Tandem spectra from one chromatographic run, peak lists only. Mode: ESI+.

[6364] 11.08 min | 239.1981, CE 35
(59.022,10.2) (70.071,9.2) (72.960,9.3) (105.015,11.8) (132.941,11.0) (134.040,10.2) (215.894,11.9) (239.199,100.0)

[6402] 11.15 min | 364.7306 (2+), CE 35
(57.070,4.4) (58.065,4.2) (89.060,12.8) (102.926,3.4) (103.039,3.6) (136.932,70.8) (154.942,54.9) (168.958,3.5) (172.953,25.4) (173.549,2.5) (174.947,3.4) (179.974,3.8) (186.969,2.9) (190.964,2.5) (192.958,26.3) (197.985,6.0) (210.969,46.7) (228.979,14.5) (293.181,9.6) (295.197,3.0) (311.191,9.0) (313.207,4.3) (375.162,9.3) (393.174,6.8) (429.173,15.2) (430.177,5.7) (431.189,33.9) (432.194,7.6) (447.184,26.6) (448.187,13.9) (449.199,100.0) (450.203,19.7) (463.216,10.4) (467.211,2.4) (685.414,39.4) (686.419,20.9)

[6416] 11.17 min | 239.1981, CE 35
(80.827,14.7) (100.545,12.8) (104.279,12.3) (108.516,14.4) (109.205,13.6) (115.214,13.4) (156.243,14.1) (157.633,13.0) (239.199,100.0)

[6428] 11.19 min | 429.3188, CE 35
(401.168,0.5) (429.321,100.0)

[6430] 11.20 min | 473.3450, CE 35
(173.534,1.1) (473.347,100.0)

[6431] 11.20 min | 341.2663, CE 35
(54.003,1.3) (67.054,1.5) (95.086,1.5) (96.041,1.2) (181.233,1.7) (325.299,1.4) (341.268,100.0)

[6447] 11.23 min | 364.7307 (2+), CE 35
(58.065,2.9) (118.921,4.0) (136.932,58.3) (154.942,43.4) (168.958,3.0) (172.953,20.4) (174.947,3.9) (179.974,5.1) (186.969,2.3) (192.958,25.1) (194.974,2.0) (197.984,4.1) (210.969,40.2) (224.984,2.8) (228.979,14.4) (293.180,9.9) (294.184,2.1) (295.195,2.0) (311.190,9.1) (313.206,5.0) (373.146,2.2) (375.162,7.5) (393.174,5.0) (429.173,11.5) (430.177,3.7) (431.189,34.3) (432.192,5.8) (447.183,21.1) (448.187,7.2) (449.199,100.0) (450.203,20.5) (463.216,7.8) (685.414,36.4) (686.417,18.0)

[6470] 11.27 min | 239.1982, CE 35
(50.957,13.2) (91.055,15.3) (95.086,15.3) (96.028,13.0) (239.200,100.0)

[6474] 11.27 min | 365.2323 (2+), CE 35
(118.921,3.4) (136.932,57.5) (154.942,44.1) (168.958,3.8) (172.953,18.8) (174.948,3.6) (179.974,2.7) (186.969,2.4) (192.958,20.6) (197.985,3.5) (210.969,38.5) (224.985,2.3) (228.979,13.5) (293.180,8.6) (295.195,2.3) (311.190,7.1) (313.207,4.3) (375.163,9.2) (393.174,6.5) (429.173,8.8) (431.189,30.9) (432.193,6.9) (447.184,16.4) (448.187,3.8) (449.199,100.0) (450.203,22.7) (451.205,3.2) (463.215,7.5) (464.220,2.2) (467.211,2.0) (685.415,37.6) (686.418,13.9) (687.423,4.5)

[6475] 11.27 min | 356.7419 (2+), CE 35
(57.070,59.7) (66.149,24.8) (71.086,35.9) (85.101,27.8) (90.122,25.0) (95.086,26.2) (113.762,25.4) (143.092,26.9) (149.948,31.5) (149.955,27.1) (149.972,31.2) (149.981,27.8) (149.999,34.9) (150.007,25.9) (156.975,69.9) (179.150,24.8) (182.007,62.2) (185.468,24.7) (194.991,41.2) (213.001,32.3) (238.033,53.5) (255.600,27.9) (274.300,30.8) (298.152,25.6) (419.910,29.9) (430.611,28.6) (431.206,38.7) (451.230,24.6) (476.268,25.9) (501.034,24.7) (617.215,27.0) (621.828,27.2) (654.501,27.9) (658.566,25.8) (669.436,100.0) (670.439,40.7)

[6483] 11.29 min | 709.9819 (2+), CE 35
(67.055,9.7) (69.070,9.6) (71.086,6.9) (81.070,15.9) (83.086,10.3) (95.086,17.7) (97.102,8.6) (109.102,8.4) (120.967,17.7) (121.102,7.8) (135.118,6.7) (164.009,25.2) (290.935,23.3) (308.946,9.3) (315.967,5.1) (333.978,5.9) (429.173,8.7) (431.190,6.0) (447.183,11.9) (449.200,23.3) (527.150,8.9) (529.166,14.1) (547.474,14.0) (549.490,100.0) (550.493,55.5) (551.497,6.8) (554.196,5.0) (569.456,20.1) (570.193,12.4) (572.209,26.8) (573.211,6.9) (585.190,6.3) (667.434,8.0) (709.987,12.0) (869.474,8.3) (870.478,6.3)

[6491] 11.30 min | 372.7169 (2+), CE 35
(57.070,50.3) (67.055,21.8) (69.070,27.4) (71.086,37.3) (73.047,19.0) (81.070,22.1) (83.086,21.5) (85.102,18.6) (95.086,33.4) (156.975,61.8) (182.007,59.7) (194.991,24.4) (195.946,32.7) (200.018,22.1) (208.930,16.7) (213.002,25.9) (213.957,75.8) (220.023,27.3) (226.941,38.4) (238.033,40.6) (244.598,20.9) (269.983,27.4) (295.213,24.4) (309.152,37.6) (356.072,16.8) (357.070,17.6) (375.179,15.7) (431.206,52.9) (433.222,18.0) (445.146,23.1) (451.232,26.5) (465.171,15.7) (508.214,19.3) (549.490,18.1) (669.437,100.0) (670.440,65.5)

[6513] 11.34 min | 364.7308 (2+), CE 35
(57.070,2.3) (73.029,2.2) (118.921,4.1) (136.932,53.7) (154.942,45.0) (168.958,3.4) (172.953,19.3) (173.535,2.2) (174.948,2.5) (179.974,2.9) (186.969,2.0) (192.958,20.8) (197.985,4.1) (210.969,36.5) (224.985,3.6) (228.979,14.4) (293.180,9.5) (311.190,7.1) (313.206,3.8) (373.147,2.2) (375.162,7.1) (393.173,6.8) (429.173,9.4) (430.176,4.2) (431.189,30.1) (432.192,5.4) (447.184,17.3) (448.187,5.0) (449.199,100.0) (450.203,18.6) (463.215,8.1) (467.210,2.9) (685.414,35.7) (686.418,15.9)

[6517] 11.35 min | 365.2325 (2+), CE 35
(71.086,2.1) (118.921,2.7) (136.932,58.0) (154.942,43.8) (168.958,2.8) (172.953,22.8) (174.948,2.2) (179.974,3.3) (192.958,23.2) (194.974,2.6) (197.985,2.5) (210.969,41.1) (212.985,2.4) (224.985,3.2) (228.979,13.6) (293.180,9.3) (295.196,2.1) (311.190,6.6) (312.195,2.1) (313.206,3.4) (373.146,2.5) (375.162,7.5) (393.173,7.0) (429.173,7.3) (431.188,31.3) (432.192,6.3) (447.184,16.1) (448.186,3.4) (449.199,100.0) (450.203,18.4) (451.204,3.5) (463.215,8.4) (467.210,2.8) (685.414,36.4) (686.417,12.9) (687.421,2.6)

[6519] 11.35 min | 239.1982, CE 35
(89.060,18.0) (145.809,12.9) (175.224,13.5) (207.826,16.5) (239.199,100.0)

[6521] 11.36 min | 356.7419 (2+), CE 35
(51.991,9.2) (55.054,21.5) (57.070,24.5) (67.054,14.5) (69.070,41.9) (71.086,23.6) (79.689,8.9) (81.070,32.5) (83.086,36.5) (85.101,12.9) (94.541,8.3) (95.086,25.4) (97.102,27.8) (107.086,11.3) (107.345,8.7) (109.102,11.8) (110.250,9.4) (119.176,8.9) (121.102,14.8) (135.117,14.2) (156.975,20.3) (163.149,8.8) (182.007,22.0) (293.285,10.9) (303.305,15.8) (310.312,29.8) (311.314,11.1) (321.317,34.2) (332.296,9.6) (338.343,100.0) (339.346,33.5) (370.197,9.5) (431.207,22.4) (500.270,8.3) (669.434,23.1) (670.439,20.6)

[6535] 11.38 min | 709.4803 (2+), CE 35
(67.055,5.8) (69.070,7.0) (71.086,5.1) (81.070,10.2) (83.086,7.1) (85.102,4.3) (95.086,12.8) (97.102,4.7) (109.102,7.4) (121.102,4.6) (135.117,4.5) (290.935,16.2) (308.946,7.6) (333.978,4.1) (429.173,7.5) (431.189,7.7) (447.183,11.2) (449.199,18.7) (509.139,4.1) (527.151,8.1) (529.165,13.1) (547.473,4.2) (549.490,100.0) (550.493,26.0) (554.198,6.6) (570.192,12.5) (572.208,19.5) (583.177,5.0) (585.192,4.2) (685.413,5.6) (687.964,3.6) (709.487,15.1) (728.456,3.6) (826.434,3.7) (869.478,9.9) (870.482,3.6)

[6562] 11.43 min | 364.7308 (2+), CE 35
(136.932,21.9) (154.942,36.7) (168.958,10.9) (172.953,33.3) (186.969,18.1) (190.964,14.3) (192.958,2.9) (197.984,4.0) (200.984,4.5) (204.979,8.2) (210.969,21.4) (215.996,2.7) (224.984,7.2) (228.979,33.6) (242.995,17.5) (246.990,5.1) (311.191,12.2) (313.206,4.4) (325.206,4.9) (391.158,2.6) (393.174,10.0) (407.188,3.5) (429.172,3.8) (431.189,10.2) (447.184,22.4) (448.187,7.9) (449.199,100.0) (450.203,18.5) (461.200,6.1) (462.202,3.2) (463.215,31.6) (464.218,6.4) (467.210,5.0) (481.225,5.5) (685.414,43.6) (686.418,19.8)

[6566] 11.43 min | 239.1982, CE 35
(67.043,16.8) (67.055,13.4) (69.074,12.4) (82.913,14.7) (84.902,12.5) (97.017,12.4) (164.124,15.1) (239.199,100.0)

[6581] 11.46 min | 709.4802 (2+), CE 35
(67.055,5.8) (69.070,6.4) (71.086,6.4) (81.070,13.4) (83.086,7.9) (85.101,4.5) (95.086,12.7) (97.102,4.8) (109.102,6.4) (121.102,5.3) (123.117,3.8) (135.117,3.9) (237.222,3.8) (290.935,18.9) (308.946,7.4) (333.978,4.9) (429.173,6.8) (431.189,6.9) (447.184,10.1) (449.199,18.0) (509.138,5.0) (527.151,10.0) (529.166,14.0) (549.490,100.0) (550.493,26.5) (554.198,6.2) (570.194,12.0) (572.208,20.5) (583.178,3.7) (585.192,4.4) (615.251,4.0) (685.416,5.8) (709.481,16.4) (728.456,4.8) (869.476,12.2) (870.480,4.4)

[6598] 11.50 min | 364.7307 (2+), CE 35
(58.065,2.2) (118.921,3.0) (136.932,53.0) (154.942,44.5) (168.958,3.0) (172.953,19.4) (174.947,2.6) (179.974,3.2) (186.968,2.3) (190.963,2.4) (192.958,22.3) (197.985,3.8) (210.969,40.1) (224.984,2.5) (228.980,13.3) (293.180,10.1) (311.190,8.4) (313.206,4.2) (375.163,7.0) (393.173,7.7) (429.173,8.4) (430.176,3.2) (431.189,31.6) (432.192,5.3) (447.184,17.4) (448.187,6.3) (449.199,100.0) (450.203,19.9) (463.215,6.4) (467.210,3.5) (685.414,34.0) (686.417,14.6)

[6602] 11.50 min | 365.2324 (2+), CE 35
(118.921,2.1) (136.932,57.8) (154.942,47.9) (168.958,3.0) (172.953,19.5) (174.948,3.0) (179.974,2.4) (192.958,22.4) (197.984,3.2) (210.969,39.1) (224.984,2.7) (228.979,13.1) (293.180,9.6) (295.196,2.1) (311.191,6.6) (313.207,4.4) (375.163,9.0) (393.172,6.4) (429.173,10.4) (430.177,2.1) (431.189,30.9) (432.192,6.9) (447.184,13.1) (448.187,5.0) (449.199,100.0) (450.203,24.3) (451.206,3.2) (463.216,8.3) (464.219,2.1) (467.211,2.7) (685.414,40.4) (686.417,15.7) (687.422,4.4)

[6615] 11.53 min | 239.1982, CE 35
(52.970,9.8) (55.945,12.1) (62.889,9.4) (181.799,12.2) (239.199,100.0)

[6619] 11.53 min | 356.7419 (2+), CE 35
(55.500,19.2) (57.070,42.5) (58.189,19.9) (61.510,18.0) (63.836,21.9) (69.070,37.5) (81.070,28.2) (83.086,45.3) (95.086,31.3) (96.040,21.9) (97.102,32.3) (123.853,17.1) (130.421,18.9) (141.855,18.1) (182.007,36.2) (272.685,18.8) (304.038,23.0) (310.312,36.6) (323.041,17.4) (338.342,100.0) (339.346,53.1) (428.304,19.4) (431.206,31.7) (438.941,21.1) (451.234,21.8) (669.438,39.5) (670.440,36.2)

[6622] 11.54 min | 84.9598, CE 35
(55.688,86.6) (56.965,100.0) (58.633,79.6) (62.157,83.3) (67.124,88.7) (67.551,96.0) (73.048,87.5) (73.124,88.2) (77.293,90.0) (80.356,87.7)

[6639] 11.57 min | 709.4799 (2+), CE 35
(67.054,8.0) (69.070,8.6) (71.086,8.0) (81.070,15.0) (83.086,8.0) (85.101,5.3) (95.086,18.5) (97.101,6.3) (109.101,6.5) (121.102,6.0) (135.117,4.9) (210.969,4.2) (290.935,21.3) (308.946,5.1) (315.967,8.3) (333.978,4.9) (429.173,9.0) (431.188,7.0) (447.185,11.7) (449.201,17.8) (521.459,10.1) (527.148,11.7) (529.166,18.5) (547.473,7.4) (549.490,100.0) (550.493,19.6) (554.198,7.4) (570.192,14.6) (572.208,19.7) (577.522,4.3) (585.193,5.7) (685.415,5.4) (687.960,3.9) (709.481,28.3) (728.458,6.1) (869.478,12.5)

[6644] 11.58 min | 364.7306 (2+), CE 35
(58.065,2.2) (118.921,3.0) (136.932,53.7) (154.942,46.8) (161.964,2.1) (168.958,3.6) (172.953,19.1) (174.947,2.2) (179.974,2.5) (192.958,23.2) (197.985,4.1) (210.969,41.4) (224.985,3.4) (228.979,15.0) (246.990,2.1) (293.180,9.8) (294.183,2.1) (295.195,2.5) (311.190,5.7) (313.207,4.0) (373.146,2.8) (375.162,7.0) (393.173,5.9) (429.174,9.1) (430.176,3.9) (431.189,31.1) (432.193,3.9) (447.184,21.8) (448.188,8.5) (449.200,100.0) (450.203,20.3) (463.215,7.5) (685.415,36.5) (686.418,15.4)

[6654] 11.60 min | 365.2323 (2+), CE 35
(102.926,2.3) (118.921,3.5) (136.932,52.6) (154.942,42.7) (168.958,4.7) (172.953,21.2) (173.535,2.2) (174.948,3.3) (179.974,2.5) (186.968,2.2) (192.958,22.1) (194.973,2.1) (197.985,4.6) (210.969,39.3) (212.984,2.6) (224.984,3.1) (228.979,11.8) (293.180,8.1) (295.196,2.9) (311.190,6.1) (313.207,3.7) (373.146,2.1) (375.162,7.8) (393.173,7.0) (429.173,7.8) (431.189,31.9) (432.192,5.8) (447.184,15.6) (448.186,5.7) (449.199,100.0) (450.203,20.3) (463.215,7.5) (467.211,3.1) (685.414,37.7) (686.418,12.9) (687.419,3.4)

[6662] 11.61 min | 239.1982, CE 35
(74.016,10.2) (84.901,11.4) (87.037,12.0) (200.200,10.9) (203.211,10.3) (239.199,100.0)

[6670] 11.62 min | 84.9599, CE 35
(51.965,100.0) (58.836,89.0)

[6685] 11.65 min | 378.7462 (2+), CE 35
(57.070,3.5) (62.456,2.9) (136.932,61.1) (154.942,44.1) (168.958,3.3) (172.953,21.1) (179.974,4.9) (186.968,3.2) (192.958,22.0) (197.984,5.6) (210.969,40.4) (228.979,16.1) (293.179,7.7) (311.191,4.5) (321.211,4.2) (323.226,3.7) (341.237,3.6) (403.193,7.1) (421.206,7.6) (429.173,7.1) (431.190,3.4) (447.184,11.9) (448.189,3.4) (449.200,11.2) (457.206,12.3) (458.210,7.2) (459.221,29.7) (460.224,7.4) (475.216,17.3) (476.220,9.9) (477.231,100.0) (478.234,21.4) (488.683,3.3) (491.248,6.5) (713.445,33.7) (714.451,18.8)

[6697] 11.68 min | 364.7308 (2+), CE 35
(57.070,2.2) (58.066,3.1) (136.932,63.4) (154.942,54.1) (161.964,2.3) (168.958,4.7) (172.953,21.2) (174.948,4.7) (179.974,5.6) (190.963,2.4) (192.958,23.5) (194.973,2.7) (197.985,7.6) (210.969,41.4) (224.984,2.2) (228.979,15.6) (293.180,9.6) (311.191,8.9) (313.207,2.4) (375.162,7.9) (393.173,9.2) (429.173,14.9) (430.177,5.5) (431.189,30.1) (432.192,7.2) (447.184,23.6) (448.187,12.0) (449.200,100.0) (450.203,21.2) (463.215,4.8) (467.211,3.3) (685.415,35.8) (686.417,14.0)

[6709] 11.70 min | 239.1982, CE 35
(57.012,8.4) (72.102,8.7) (77.894,9.3) (86.044,9.0) (116.080,11.9) (239.199,100.0)

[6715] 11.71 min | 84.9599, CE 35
(56.965,100.0) (60.503,53.1) (66.778,76.6) (66.848,63.6) (80.338,59.3)

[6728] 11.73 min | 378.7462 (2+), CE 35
(67.054,3.2) (136.932,66.6) (154.942,48.3) (168.958,3.7) (172.953,20.0) (173.548,7.8) (174.948,3.3) (192.958,27.0) (197.984,5.9) (210.969,42.4) (228.979,17.9) (293.180,5.5) (301.170,3.2) (311.190,3.9) (321.212,5.9) (323.228,5.2) (341.238,3.0) (403.194,8.8) (421.204,6.9) (429.173,4.4) (431.189,4.4) (447.184,14.2) (448.186,3.8) (449.200,14.1) (457.203,16.8) (458.208,4.5) (459.220,30.3) (460.223,4.6) (475.215,30.8) (476.219,7.2) (477.231,100.0) (478.234,23.8) (489.232,3.4) (491.247,6.3) (713.445,35.8) (714.449,17.3)

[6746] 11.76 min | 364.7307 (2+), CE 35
(58.065,2.6) (89.060,2.5) (118.921,3.0) (136.932,63.4) (145.300,2.6) (151.097,3.6) (154.942,49.2) (171.792,2.5) (172.953,23.2) (174.947,4.1) (179.974,4.8) (186.969,4.0) (192.958,23.5) (197.984,6.9) (203.053,3.9) (210.969,43.9) (224.984,4.7) (228.979,16.1) (293.180,9.3) (311.190,7.0) (375.163,11.1) (393.173,6.4) (429.173,21.0) (430.176,8.1) (431.189,33.4) (432.193,5.1) (447.184,39.4) (448.187,17.4) (449.199,100.0) (450.203,23.0) (461.197,3.6) (463.215,5.9) (467.209,3.2) (475.213,3.5) (685.415,38.8) (686.418,17.5)

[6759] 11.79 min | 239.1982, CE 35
(58.952,8.2) (143.035,6.6) (239.199,100.0)

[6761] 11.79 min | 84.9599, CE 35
(52.521,82.8) (75.755,100.0) (78.129,83.0) (80.967,93.1)

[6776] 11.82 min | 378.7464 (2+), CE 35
(136.932,77.3) (154.942,62.3) (168.958,5.5) (172.953,25.5) (173.546,6.3) (179.973,4.5) (190.964,4.2) (192.958,25.1) (197.985,6.3) (210.969,54.6) (224.984,6.8) (228.979,18.9) (293.180,11.7) (301.170,8.9) (311.188,4.7) (321.211,8.6) (323.227,5.2) (339.222,4.8) (341.239,4.3) (403.194,9.5) (421.204,4.1) (431.190,8.6) (447.184,14.5) (449.200,29.6) (450.203,6.9) (457.205,13.9) (458.207,6.7) (459.220,37.6) (460.223,6.8) (475.215,37.3) (476.219,12.2) (477.231,100.0) (478.235,17.8) (491.247,7.1) (713.446,52.8) (714.451,20.6)

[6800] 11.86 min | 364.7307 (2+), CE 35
(58.065,7.1) (89.060,5.1) (136.932,52.2) (151.097,3.5) (154.942,40.6) (161.963,4.2) (168.958,5.5) (172.953,21.1) (179.281,2.8) (179.974,5.0) (192.958,18.6) (197.984,8.5) (203.054,4.2) (210.969,41.1) (211.971,3.1) (228.979,14.2) (245.462,3.0) (293.180,8.1) (311.190,6.6) (313.206,3.0) (314.106,2.9) (360.899,3.1) (375.162,5.6) (393.173,5.5) (429.172,15.7) (430.177,5.3) (431.189,27.4) (432.192,3.9) (447.183,31.8) (448.188,14.4) (449.199,100.0) (450.203,15.7) (463.216,4.9) (565.767,2.9) (685.415,27.8) (686.420,14.3)

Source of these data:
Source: Vibrio cholerae
Acquired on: Thermo Fusion Orbitrap
Study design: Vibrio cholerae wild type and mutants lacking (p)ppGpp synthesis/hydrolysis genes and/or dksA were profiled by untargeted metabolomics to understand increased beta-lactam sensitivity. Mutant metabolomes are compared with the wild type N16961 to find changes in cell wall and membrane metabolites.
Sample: strain: N16961 background; method: rp pos; material: bacterial cells; sample source: Bacterial origin; factor: mutanat
Dataset: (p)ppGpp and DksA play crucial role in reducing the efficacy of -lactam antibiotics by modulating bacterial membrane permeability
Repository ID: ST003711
